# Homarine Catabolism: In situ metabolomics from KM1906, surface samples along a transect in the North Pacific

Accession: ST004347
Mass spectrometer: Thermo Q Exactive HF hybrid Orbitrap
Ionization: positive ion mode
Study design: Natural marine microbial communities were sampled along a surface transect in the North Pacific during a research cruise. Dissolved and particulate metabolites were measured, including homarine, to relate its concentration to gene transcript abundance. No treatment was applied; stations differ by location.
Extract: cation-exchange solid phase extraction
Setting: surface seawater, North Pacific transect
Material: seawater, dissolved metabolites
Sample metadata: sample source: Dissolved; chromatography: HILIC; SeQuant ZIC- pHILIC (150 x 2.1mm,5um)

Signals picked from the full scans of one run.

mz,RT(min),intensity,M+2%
367.971,14.47,1.1e5,-
112.062,14.48,2.5e5,-
72.082,14.48,2.4e5,-
75.100,14.48,1.6e5,-
100.076,14.51,2.1e5,-
119.069,14.51,1.9e5,-
124.087,14.55,2.7e5,-
115.123,14.55,1.2e5,-
119.069,14.56,1.9e5,-
75.056,14.58,2.6e5,-
61.040,14.59,2.8e5,-
98.072,14.61,2.2e5,-
382.837,14.61,1.2e5,-
220.916,14.61,1.2e5,-
142.939,14.63,6.7e5,-
262.888,14.63,4.2e5,-
183.965,14.63,1.6e5,-
164.921,14.67,4.1e5,-
64.017,14.67,1.8e5,-
123.041,14.74,1.5e5,-
75.100,14.77,1.4e5,-
75.056,14.79,2.6e5,-
75.056,14.88,2.7e5,-
124.087,14.91,2.5e5,-
400.888,14.97,2.2e5,-
272.970,15.07,1.3e5,-
124.087,15.08,2.4e5,-
123.041,15.10,1.6e5,-
75.056,15.13,2.4e5,-
75.056,15.18,2.8e5,-
341.104,15.18,1.6e5,-
124.087,15.19,2.5e5,-
61.040,15.22,3.0e5,-
75.056,15.32,2.7e5,-
119.069,15.57,1.8e5,-
72.081,15.63,2.3e5,-
112.062,15.63,1.5e5,-
115.123,15.65,1.0e5,-
124.087,15.72,2.6e5,-
75.056,15.74,2.8e5,-
64.017,15.74,2.4e5,-
119.069,15.75,2.1e5,-
75.100,15.79,1.4e5,-
391.961,15.82,1.2e5,-
61.040,15.85,3.2e5,-
113.108,15.91,3.5e5,-
396.916,15.91,1.5e5,-
322.910,15.94,8.9e4,-
141.001,16.04,3.3e5,-
61.040,16.19,3.2e5,-
75.056,16.29,2.9e5,-
72.081,16.29,1.9e5,-
124.087,16.30,2.2e5,-
119.069,16.30,2.1e5,-
100.076,16.30,2.0e5,-
119.069,16.60,2.1e5,-
124.087,16.68,2.1e5,-
100.076,16.85,1.9e5,-
72.081,16.86,1.7e5,-
61.040,16.88,3.1e5,-
75.056,16.88,2.9e5,-
60.045,16.90,1.1e5,-
119.069,16.97,2.0e5,-
144.928,17.07,1.0e5,-
75.056,17.13,2.7e5,-
278.903,17.15,1.0e5,-
62.983,17.18,3.4e5,-
162.929,17.21,1.2e5,-
100.076,17.27,1.9e5,-
202.922,17.27,1.2e5,-
124.087,17.30,2.0e5,-
124.087,17.38,1.9e5,-
168.946,17.40,1.0e5,-
128.954,17.48,1.3e6,-
119.069,17.48,2.0e5,-
234.918,17.55,9.7e4,-
144.928,17.58,1.2e5,-
72.081,17.66,2.4e5,-
112.062,17.68,2.4e5,-
100.076,17.68,2.3e5,-
124.087,17.68,2.0e5,-
119.069,17.74,2.4e5,-
61.040,17.82,3.6e5,-
75.056,17.82,3.0e5,-
274.960,17.85,7.2e5,-
514.859,17.85,6.9e5,-
279.915,17.85,4.3e5,-
497.832,17.85,1.1e5,-
257.933,17.86,6.2e6,2
519.814,17.86,5.5e5,-
303.915,17.86,1.3e5,-
536.841,17.86,1.2e5,-
541.796,17.88,1.5e5,-
524.770,17.89,2.9e5,-
130.159,17.89,9.0e4,-
262.888,17.91,2.1e6,-
284.870,17.91,9.7e5,-
325.897,17.91,2.9e5,-
546.752,17.91,2.3e5,-
124.087,17.91,2.2e5,-
